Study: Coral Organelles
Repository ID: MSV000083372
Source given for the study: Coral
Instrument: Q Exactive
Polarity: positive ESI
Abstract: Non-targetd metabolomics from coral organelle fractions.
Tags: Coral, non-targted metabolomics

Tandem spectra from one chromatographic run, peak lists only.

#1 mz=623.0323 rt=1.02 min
269.9369:8 287.9493:9 289.9424:9 331.9530:22 351.9557:11 393.9714:33 395.9669:8 413.9784:23 415.9743:18 455.9882:24 457.9832:9 475.9898:29 477.9886:41 478.9834:7 540.0057:100 541.0107:12 558.0143:36 623.0315:70

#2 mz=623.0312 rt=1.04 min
269.9334:6 287.9513:6 289.9436:9 329.9586:7 331.9528:13 333.9477:6 351.9574:13 393.9680:25 413.9778:18 415.9718:14 455.9866:21 457.9781:8 475.9979:23 477.9909:44 540.0074:100 541.0095:14 558.0184:36 623.0386:100

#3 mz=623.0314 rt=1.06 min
269.9380:5 287.9494:5 289.9428:7 291.9368:5 331.9535:11 351.9596:10 393.9704:21 413.9773:13 415.9747:17 455.9867:20 457.9829:8 475.9933:22 477.9890:45 478.9897:6 540.0076:100 541.0117:12 558.0178:35 623.0330:91

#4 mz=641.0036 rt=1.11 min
138.1352:13 540.0079:15 594.7069:10 601.9459:14 602.0225:100 602.9915:10 603.0255:19 617.9023:10 640.9966:11

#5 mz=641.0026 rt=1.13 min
125.0296:11 320.9854:14 331.9091:12 454.8766:11 477.1352:13 496.3539:13 517.9937:19 518.0314:23 521.9840:12 601.9509:17 602.0211:100 602.9938:13 603.0306:12 641.0056:25

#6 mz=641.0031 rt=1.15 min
362.8354:8 410.9747:8 455.9788:8 457.9717:8 518.0079:15 519.0248:9 539.9610:8 562.0075:8 576.9455:9 581.9955:12 582.0233:12 583.0216:7 601.9588:26 602.0272:100 603.0324:38 622.0270:16

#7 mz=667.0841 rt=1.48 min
333.9557:3 373.4451:3 393.9650:3 413.9365:3 435.8473:3 475.9918:4 477.9485:4 477.9910:5 478.9860:3 496.0073:5 540.0029:12 582.0366:3 601.9944:3 608.9796:3 621.9285:4 622.0267:100 623.0322:16

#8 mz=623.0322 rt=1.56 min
269.9353:5 289.9428:7 329.9586:5 331.9528:12 351.9586:8 353.9553:5 393.9689:23 413.9745:16 415.9720:13 455.9862:19 457.9830:6 475.9933:21 477.9885:39 478.9886:5 540.0057:100 541.0089:11 558.0172:32 623.0315:85

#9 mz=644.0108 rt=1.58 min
221.0944:6 397.0253:6 477.9932:6 498.0160:8 519.0065:7 519.9972:6 562.0055:6 581.9985:11 601.9429:8 602.0209:100 603.0283:25 617.9584:6 622.0098:7 637.9888:13 639.9562:6 641.0064:6 641.5008:6 644.0084:60

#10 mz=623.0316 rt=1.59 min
269.9346:4 289.9430:6 331.9510:10 333.9489:4 351.9585:8 353.9539:4 393.9683:21 413.9753:13 415.9707:13 455.9869:17 457.9818:6 475.9928:20 477.9880:38 478.9877:4 540.0053:100 541.0078:10 558.0167:31 623.0325:97

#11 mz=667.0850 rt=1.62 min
348.9629:4 509.9713:3 539.9977:14 558.0098:3 602.0189:5 621.9160:5 622.0308:100 623.0292:19

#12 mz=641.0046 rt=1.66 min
332.9519:4 339.0060:5 363.9097:4 466.2072:5 508.7900:5 518.0029:8 548.3256:5 582.0106:9 602.0228:100 603.0292:24 628.3229:5 633.0257:4 638.0101:4 639.2971:4 641.0108:9

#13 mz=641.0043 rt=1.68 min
274.9499:4 393.9643:4 432.8851:5 455.9821:6 489.2915:4 518.0298:4 520.0035:4 521.9177:4 522.9520:4 541.9940:4 581.9994:5 601.8931:4 601.9385:9 602.0228:100 603.0193:6 623.0416:4 639.3886:5 640.9966:6

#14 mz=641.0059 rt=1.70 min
303.0139:5 418.9896:6 446.1399:4 448.9098:5 455.9832:4 473.9935:4 495.9936:5 517.9997:7 539.9979:12 542.0203:6 582.0087:7 601.9501:11 602.0255:100 603.0286:16 617.9753:7 619.9615:6

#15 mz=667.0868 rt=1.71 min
262.0901:3 348.8791:4 393.9765:5 477.9744:3 540.0083:10 540.0489:6 621.9267:4 622.0311:100 623.0363:14 624.0181:7 659.9875:4

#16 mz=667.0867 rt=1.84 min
394.9993:5 435.9957:4 456.9460:5 528.7205:6 540.0060:13 541.0298:4 558.0206:5 602.9580:5 622.0307:100 622.9855:6 623.0275:14 624.0118:5 665.1559:4

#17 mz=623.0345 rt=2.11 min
289.9420:7 291.9358:5 331.9520:12 351.9587:8 353.9523:5 393.9682:24 395.9633:5 413.9748:15 415.9688:14 455.9850:21 457.9814:7 475.9901:26 477.9877:39 478.9872:5 540.0040:100 541.0078:10 558.0153:33 623.0291:87

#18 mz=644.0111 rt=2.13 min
214.9835:7 257.0582:6 311.9544:6 352.8185:6 374.0232:5 393.9543:7 488.8926:6 518.0209:7 538.8712:6 539.9936:8 561.9936:9 582.0106:6 582.0659:5 600.3693:9 602.0236:100 619.0134:7 638.9911:5 644.0176:65

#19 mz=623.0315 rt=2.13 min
287.9460:5 289.9418:8 290.9277:5 331.9519:13 351.9588:9 352.9464:5 353.9523:6 393.9692:22 413.9762:15 415.9712:15 455.9872:19 457.9827:6 475.9926:24 477.9883:38 540.0068:99 541.0084:11 558.0165:37 623.0313:100

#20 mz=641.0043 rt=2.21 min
328.9834:8 389.0064:5 430.9652:6 455.9923:5 540.0132:6 541.9941:8 542.0428:5 582.0104:7 582.0453:7 601.9207:6 602.0224:100 603.0304:14 621.9860:10

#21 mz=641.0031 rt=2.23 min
274.9261:4 286.0990:4 430.9451:5 461.6651:4 518.0026:5 520.0054:4 540.0074:5 582.0212:5 602.0195:100 603.0190:7 641.0109:7

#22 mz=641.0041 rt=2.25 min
227.9575:3 240.9532:3 248.9840:4 295.0022:3 328.9916:4 333.9922:4 396.8901:3 450.9136:3 457.9656:4 519.9998:4 539.9955:6 561.9962:4 581.8906:3 582.0145:6 602.0217:100 603.0231:22 622.0264:3 640.9986:7

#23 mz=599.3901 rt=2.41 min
177.0531:7 277.0829:5 307.1324:4 338.8189:4 371.9894:5 423.0350:4 452.0599:4 599.3863:100

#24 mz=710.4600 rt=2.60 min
124.0752:5 143.0372:4 152.9732:6 163.0377:5 201.0055:4 344.1055:4 398.2077:7 431.7512:4 540.0378:6 569.5854:7 582.9365:4 621.9911:5 622.0363:14 693.4166:5 706.9094:5 707.8989:5 708.3271:4 710.4578:100

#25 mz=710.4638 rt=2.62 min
156.0063:3 195.1071:4 249.1566:3 276.9048:3 517.1553:3 602.0104:7 620.2062:3 622.0240:8 622.6734:3 623.0323:6 685.9678:3 706.4832:3 708.4489:3 710.4594:100

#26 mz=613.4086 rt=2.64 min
155.0914:6 191.0259:6 192.0959:6 193.0846:6 206.1171:8 214.1272:6 221.1281:6 232.1322:7 260.1790:5 276.1534:5 347.2538:5 349.8155:6 420.8736:5 442.2596:5 504.2422:6 558.0080:6 567.3857:5 613.4052:100

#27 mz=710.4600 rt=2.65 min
134.9661:5 304.9702:4 339.0952:3 398.0292:5 458.2797:4 532.9409:4 548.2173:4 572.3078:4 602.0176:5 602.3900:3 603.0131:3 622.0226:11 635.2114:5 641.0074:4 642.5308:5 710.4597:100

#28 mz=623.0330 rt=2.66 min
289.9394:8 329.9562:7 331.9503:13 351.9588:11 353.9533:6 393.9677:23 395.9637:6 413.9760:17 415.9709:13 455.9831:19 457.9806:8 475.9905:23 477.9872:42 478.9852:7 540.0055:100 541.0029:11 558.0146:35 623.0289:99

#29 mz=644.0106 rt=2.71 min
150.0840:7 156.1036:7 180.1030:9 209.1397:7 229.0821:8 275.9364:7 309.2176:7 414.9705:7 515.2075:8 538.0242:8 542.3023:8 562.0126:10 583.0256:8 602.0253:100 603.0170:11 628.4070:17 641.4476:7 644.0061:51

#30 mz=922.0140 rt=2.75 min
185.0391:2 282.0718:3 295.1184:3 298.0322:4 395.1379:4 463.5671:3 535.9009:3 568.7612:3 622.0152:5 677.9831:4 707.4193:2 735.0332:3 735.2596:2 789.9994:3 797.7352:4 879.5208:3 919.5679:12 922.0137:100

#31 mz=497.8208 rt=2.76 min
98.0623:14 128.0702:25 136.0788:7 154.0844:11 156.1021:100 157.1028:7 195.1089:22 204.1393:6 230.1506:13 243.1596:19 267.1742:14 268.1723:6 317.1819:7 346.2133:7 378.2396:10 407.2626:8 446.3045:7 455.2945:7

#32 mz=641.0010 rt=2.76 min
152.1083:7 336.6711:7 354.9528:7 455.9773:14 540.0104:7 553.2978:10 554.3077:8 601.9468:9 602.0214:100 603.0287:8 623.0302:7 633.3367:7 637.4203:8 637.9845:9 638.3585:60 638.9071:7 639.3581:30 641.0031:14

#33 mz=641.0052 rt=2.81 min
147.0839:6 156.0978:13 278.1909:6 348.2366:6 538.0032:8 539.9995:7 543.0024:6 582.0231:9 589.8159:6 601.9490:8 602.0273:100 603.0265:29 604.0270:7 637.4075:11 638.3497:32 638.4102:18 639.3646:21 639.4124:8

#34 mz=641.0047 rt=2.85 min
154.0511:7 306.9406:5 477.9868:6 478.9932:6 530.8864:5 538.0143:7 550.3250:6 581.9953:6 601.9677:10 602.0228:100 603.0233:21 603.0703:7 622.0389:6 628.8994:6 633.3742:7 638.3645:19 639.3679:6 639.4099:8

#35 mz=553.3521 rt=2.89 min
98.0616:14 128.0710:15 136.0731:8 154.0881:13 156.1007:100 157.1019:18 164.1080:13 167.1155:9 190.1230:11 195.1108:43 217.1411:11 230.1510:28 237.1577:15 526.3459:8 533.8144:7 544.8545:11 550.8118:10 553.3449:15

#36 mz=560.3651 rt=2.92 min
128.0670:14 154.0839:7 156.1027:100 157.1020:10 164.1033:8 195.1127:12 211.1461:10 267.1750:18 268.1733:8 309.1985:6 334.2000:10 471.3028:11 543.3482:8 550.3297:7 551.3516:14 551.8588:20 552.3613:7 560.3605:12

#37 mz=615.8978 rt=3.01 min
112.0718:9 152.1145:7 154.0873:8 156.1007:100 195.1145:36 235.1583:8 265.1587:10 267.1651:8 290.6987:9 392.2528:7 530.3389:7 598.3953:10 599.3973:8 606.9000:12 607.3914:13 612.8535:14 613.3512:10 615.9022:28

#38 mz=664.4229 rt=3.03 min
156.1006:100 164.0913:10 176.1030:11 195.1120:34 243.1610:10 267.1659:14 285.6908:10 299.1936:11 367.2305:10 527.3297:10 602.0201:20 622.0210:29 653.4311:9 655.4271:31 655.9260:32 661.4052:14 661.8938:17 662.3946:21

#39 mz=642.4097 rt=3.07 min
128.0693:19 154.0890:17 156.1006:32 195.1108:59 208.1425:19 221.1466:15 242.1580:16 268.1668:30 281.1756:21 345.2210:20 602.0217:100 625.3986:23 633.4077:29 633.8968:50 634.4019:28 634.8932:18 640.4078:23 642.4080:59

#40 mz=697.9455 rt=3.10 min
156.1013:14 195.1103:25 336.7094:10 345.2306:10 489.3179:10 602.0103:11 622.0239:10 646.9255:10 655.4100:14 680.9142:19 681.4193:17 688.9351:33 689.4409:35 689.9490:17 690.4266:13 694.9572:11 696.4146:11 697.9460:100

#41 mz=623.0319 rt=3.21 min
269.9419:5 289.9456:8 291.9410:6 331.9564:12 351.9615:11 373.9690:5 393.9751:25 413.9812:18 415.9770:12 455.9934:22 457.9887:5 475.9987:22 477.9956:41 478.9870:4 540.0110:100 541.0139:11 558.0228:35 623.0360:86

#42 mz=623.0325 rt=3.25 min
269.9335:4 287.9465:5 289.9386:5 331.9504:13 351.9589:9 393.9680:21 413.9764:16 415.9718:13 455.9865:21 457.9816:6 475.9934:20 477.9901:38 478.9857:5 540.0070:100 541.0098:12 558.0180:32 559.0189:4 623.0341:89

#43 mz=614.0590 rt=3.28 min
98.0611:52 112.0746:25 128.0690:27 156.1017:84 157.1005:22 164.1086:24 190.1242:28 195.1120:100 199.1305:23 219.1424:19 267.1632:18 310.6965:19 334.2123:18 378.2409:18 401.2523:18 608.3958:22 608.7078:20 614.0530:20

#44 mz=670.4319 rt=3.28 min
98.0609:31 138.0891:17 154.0873:18 156.1016:100 195.1125:72 237.1587:18 275.1758:21 378.2316:18 658.4301:32 662.3999:29 662.7349:17 663.4195:20 664.4248:39 667.4089:23 668.0782:16 668.3957:42 668.4376:18 670.4287:52

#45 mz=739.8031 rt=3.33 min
98.0615:24 128.0744:32 156.1035:80 195.1137:47 727.7944:20 732.1077:25 732.4655:23 733.4697:60 733.8027:47 734.1340:47 734.4812:33 735.7722:24 736.1425:25 736.4768:44 737.4557:47 737.7719:27 738.1187:36 739.8113:100

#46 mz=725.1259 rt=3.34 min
128.0693:20 156.1035:69 195.1099:65 268.1702:21 323.6997:24 325.6957:23 713.1156:20 713.4459:23 713.7800:20 717.4490:19 718.7929:42 719.1222:65 719.4542:62 719.7877:43 720.1219:24 721.7952:34 723.4596:32 725.1294:100

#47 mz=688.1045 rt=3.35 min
98.0596:23 156.1017:78 164.1082:33 190.1217:34 195.1116:100 262.1745:21 263.1765:22 333.2121:21 676.0993:30 680.4260:25 681.4229:23 681.7658:26 682.1063:39 682.4382:42 682.7662:24 684.4448:28 686.4470:27 688.1119:59

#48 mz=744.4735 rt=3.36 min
128.0719:19 156.1033:52 195.1117:65 461.2993:16 736.7836:25 737.1494:16 737.4712:26 738.1349:23 738.4794:32 738.8069:56 739.1403:26 739.4848:16 741.4676:21 742.1307:42 742.4559:39 742.7929:33 742.9683:17 744.4705:100

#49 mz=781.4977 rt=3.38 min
154.0830:16 156.1026:56 195.1113:29 239.1449:16 773.8186:18 774.1389:15 775.1638:31 775.4926:49 775.8291:30 776.1705:18 777.4974:30 778.5013:27 778.8234:23 779.1440:35 779.4874:39 779.8433:17 779.9435:24 781.4938:100

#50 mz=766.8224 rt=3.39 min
128.0698:26 156.1008:36 195.1118:23 756.8153:21 760.4849:32 760.8155:41 761.1531:34 761.5064:32 761.8207:22 762.1537:23 762.4808:27 762.8198:34 763.4763:52 763.8165:20 764.4636:30 764.8059:27 765.1478:23 766.8202:100

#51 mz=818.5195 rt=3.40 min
790.4993:21 808.0198:20 809.5298:20 811.5098:18 811.8438:18 812.1831:35 812.5132:20 812.8488:45 813.5336:22 814.5303:25 814.8475:30 815.5173:37 816.0123:44 816.1826:25 816.5203:68 816.8444:26 817.0192:40 818.5222:100

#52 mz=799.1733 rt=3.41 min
156.0997:28 195.1129:35 791.8464:14 792.1516:15 792.4847:15 792.8391:31 793.1829:22 793.5087:29 793.8438:31 794.5137:17 795.5013:18 795.8491:17 796.0115:16 796.4946:34 796.7985:16 797.1440:15 797.5011:27 799.1716:100

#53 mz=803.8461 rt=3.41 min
154.0846:17 156.1039:40 195.1122:32 792.8528:16 797.5027:32 797.8462:54 798.1681:43 798.2321:16 798.5150:46 798.8439:21 799.1818:21 799.5032:28 799.8499:29 800.4968:24 801.1758:18 801.4932:24 801.7654:16 803.8432:100

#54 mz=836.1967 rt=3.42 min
195.1125:33 824.5233:12 827.1983:11 827.5243:15 828.5443:18 829.2175:11 830.1911:14 830.5293:28 830.8638:31 831.8557:13 832.5102:12 832.8590:19 833.2092:18 833.5381:27 833.8661:25 834.4877:18 834.5381:26 836.2026:100

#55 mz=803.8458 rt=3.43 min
156.1022:26 195.1101:25 792.5076:17 794.4963:18 797.5074:19 797.8458:25 798.1696:37 798.5001:22 799.5071:22 799.8250:19 800.4917:23 800.8306:15 801.0081:19 801.1711:15 801.5099:22 801.8509:19 802.1722:19 803.8490:100

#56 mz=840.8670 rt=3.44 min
156.0996:18 829.5200:13 830.5340:13 834.5249:28 834.8635:29 835.1989:32 835.5289:26 835.8596:18 836.2061:16 836.5289:31 837.0115:21 837.1854:18 837.5040:28 837.8616:24 838.5231:29 839.0042:14 839.1847:20 840.8750:100

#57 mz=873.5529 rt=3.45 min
156.1014:13 195.1108:15 866.5565:14 867.2197:15 867.5598:15 867.8999:15 868.2195:12 868.5578:20 869.5451:14 869.8867:16 870.0560:13 870.2006:13 870.5541:27 871.0491:17 871.2215:18 871.5613:25 871.8910:28 873.5543:100

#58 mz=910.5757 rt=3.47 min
898.5695:14 901.5587:16 902.2222:14 904.2383:20 904.5703:31 904.8950:16 905.5710:17 906.2709:24 906.5752:34 906.9030:32 907.0906:16 907.2292:24 907.5531:26 908.0759:15 908.2226:16 908.5726:30 908.9086:35 910.5831:100

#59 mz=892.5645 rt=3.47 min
156.1030:20 195.1152:14 885.5753:19 886.2271:14 886.5659:27 886.9070:18 887.2317:22 887.5735:20 887.8990:14 888.5638:14 888.8998:19 889.5490:22 889.9028:32 890.2272:25 890.5468:31 890.8900:38 891.0042:13 892.5699:100

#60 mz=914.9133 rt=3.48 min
905.5637:15 908.5812:15 908.9250:22 909.5833:19 909.9120:25 910.2466:17 910.5733:28 910.8724:20 910.9222:20 911.2517:39 911.5641:22 911.8579:14 912.0809:16 912.2396:22 912.5807:21 913.0444:15 913.2488:16 914.9193:100

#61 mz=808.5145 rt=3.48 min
195.1132:26 800.0029:22 800.5132:33 801.5214:22 802.5073:27 802.8434:21 803.1857:21 804.5116:30 804.7730:23 804.8350:22 805.1680:24 805.2644:30 805.5033:47 806.1727:26 806.5021:35 806.7743:22 807.0049:25 808.5201:100

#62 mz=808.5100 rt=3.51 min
156.1034:20 195.1120:34 800.4963:23 802.8491:21 804.0194:19 804.2660:32 804.5080:17 804.7596:32 804.8561:19 805.0134:20 805.1674:17 805.2521:19 805.5114:34 805.8235:21 806.0181:19 806.2480:22 806.4903:35 808.5193:100

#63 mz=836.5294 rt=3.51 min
156.1026:16 195.1117:23 807.5140:16 828.2715:16 828.5401:15 829.1858:20 829.5206:17 830.1968:19 830.5311:21 832.2853:18 832.5295:37 832.7797:25 833.0316:30 833.2751:29 833.5145:29 834.5347:54 834.8669:57 836.5331:100

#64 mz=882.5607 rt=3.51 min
195.1106:25 874.5757:24 876.5565:52 876.9051:24 877.2304:26 877.5587:36 878.2208:36 878.5497:25 878.8911:26 879.2309:26 879.5438:69 879.8763:33 880.0490:24 880.2224:30 880.5627:50 880.8224:40 880.8912:46 882.5687:100

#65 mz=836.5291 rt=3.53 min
156.1001:26 195.1116:22 828.8627:26 829.5247:31 830.5281:31 830.8586:24 831.5309:32 831.7704:32 832.0284:34 832.2882:29 832.5321:29 832.7790:23 833.0244:47 833.5339:32 834.5288:62 834.8663:39 835.0249:24 836.5325:100

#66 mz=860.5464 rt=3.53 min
195.1120:24 852.5413:26 854.5397:31 856.0359:24 856.2947:24 856.5438:40 857.0478:46 857.2128:25 857.2881:30 857.5450:57 857.8012:27 857.8607:28 858.0486:41 858.2039:37 858.5422:63 858.8957:23 859.0298:29 860.5527:100

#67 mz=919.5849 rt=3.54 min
912.5805:30 913.5836:39 913.9150:21 914.9335:20 915.2582:28 915.5911:27 915.8292:28 915.9105:38 916.2567:20 916.3443:29 916.5745:43 916.8849:22 917.0641:26 917.2401:22 917.5716:43 917.9224:22 918.0589:31 919.5900:100

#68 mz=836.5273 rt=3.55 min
195.1116:27 828.5317:23 829.5156:21 830.1982:24 830.5292:30 831.5342:32 831.7803:21 832.0386:22 832.2903:19 832.5333:27 832.7912:32 833.0285:22 833.2788:22 833.5373:21 834.5291:45 834.7697:26 834.8671:30 836.5316:100

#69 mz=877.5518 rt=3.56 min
871.5439:33 871.8878:26 872.1941:34 872.5142:25 873.2454:29 873.5142:36 873.7778:33 873.8671:32 873.9062:27 874.2387:33 874.5197:49 874.7927:30 874.8279:33 875.0491:44 875.5189:43 875.7731:31 876.0221:41 877.5388:100

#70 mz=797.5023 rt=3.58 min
128.0724:31 156.1011:48 789.4897:37 791.7391:32 792.4985:32 793.2444:38 793.4872:96 793.7641:42 793.9894:38 794.1465:32 794.2192:44 794.4863:50 794.7348:35 794.9987:39 795.2409:41 795.4985:34 795.9940:35 797.4980:100

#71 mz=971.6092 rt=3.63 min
964.6266:33 967.6356:62 967.8379:39 967.8896:64 968.0783:40 968.3420:41 968.4026:37 968.6191:90 968.8788:37 969.1160:36 969.2726:30 969.3911:43 969.6094:80 969.8419:53 969.8972:44 969.9514:39 970.0255:32 971.6110:100

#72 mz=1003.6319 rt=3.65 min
998.6467:31 998.8841:35 999.1450:32 999.3720:32 999.6227:75 999.8905:35 1000.1209:33 1000.3879:39 1000.6228:56 1000.8909:38 1000.9471:25 1001.2551:26 1001.3802:40 1001.6210:51 1001.8525:43 1001.9483:38 1002.1169:45 1003.6308:100

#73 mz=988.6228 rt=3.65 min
980.6160:20 981.1118:18 983.6072:26 984.2714:19 984.6108:65 984.8531:50 984.9512:27 985.1221:19 985.3630:35 985.6084:51 985.8477:30 986.1141:43 986.2374:22 986.3662:47 986.6149:43 986.8870:33 987.1068:33 988.6282:100

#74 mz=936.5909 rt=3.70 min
929.5945:26 932.0859:36 932.1787:22 932.3350:35 932.5939:62 932.8344:51 932.9270:23 933.0865:26 933.2014:30 933.3422:34 933.3760:40 933.5915:75 933.8201:37 934.0886:38 934.3495:37 934.5856:35 934.7955:23 936.5891:100
